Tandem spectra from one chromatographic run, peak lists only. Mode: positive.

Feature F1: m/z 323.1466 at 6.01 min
High (> 40 %):
209.152, 323.146
Mid (10–40 %):
251.128
Low (≤ 10 %):
210.154, 321.279

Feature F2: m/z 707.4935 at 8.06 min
High (> 40 %):
707.492
Mid (10–40 %):
184.072
Low (≤ 10 %):
133.086, 185.077, 622.010, 704.516

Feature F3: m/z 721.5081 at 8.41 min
High (> 40 %):
184.073, 721.509
Low (≤ 10 %):
185.076, 186.082, 577.520

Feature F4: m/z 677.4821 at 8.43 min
High (> 40 %):
677.483
Low (≤ 10 %):
184.075

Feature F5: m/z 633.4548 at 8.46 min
High (> 40 %):
633.454
Low (≤ 10 %):
633.354

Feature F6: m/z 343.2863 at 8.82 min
High (> 40 %):
184.073, 264.268
Mid (10–40 %):
125.000, 265.271
Low (≤ 10 %):
86.097, 185.076, 186.079

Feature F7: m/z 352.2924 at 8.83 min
High (> 40 %):
184.073, 264.269
Mid (10–40 %):
125.000, 265.274
Low (≤ 10 %):
82.064, 86.097, 185.077, 256.264

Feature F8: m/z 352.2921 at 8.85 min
High (> 40 %):
184.074, 264.269
Mid (10–40 %):
124.999, 265.270
Low (≤ 10 %):
82.066, 86.096, 98.983, 185.075, 256.262

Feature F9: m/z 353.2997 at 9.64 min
High (> 40 %):
184.073
Mid (10–40 %):
124.999, 264.268
Low (≤ 10 %):
185.077

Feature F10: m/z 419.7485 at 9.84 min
High (> 40 %):
154.999, 163.013, 184.072
Mid (10–40 %):
86.098, 124.999, 156.993, 157.016, 166.999, 181.026, 223.025

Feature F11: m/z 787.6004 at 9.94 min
High (> 40 %):
184.073
Mid (10–40 %):
185.076, 651.535
Low (≤ 10 %):
125.000, 186.078, 652.539, 783.571, 784.577

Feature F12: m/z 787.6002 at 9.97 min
High (> 40 %):
184.073
Mid (10–40 %):
185.076, 651.535
Low (≤ 10 %):
186.077, 652.538, 784.579

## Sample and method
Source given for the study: food metagenome
Mass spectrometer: maXis
Preparation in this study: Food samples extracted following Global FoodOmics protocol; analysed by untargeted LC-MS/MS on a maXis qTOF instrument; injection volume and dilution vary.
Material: rotini, raw
Data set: GFOP - subsets - Qemistree
Repository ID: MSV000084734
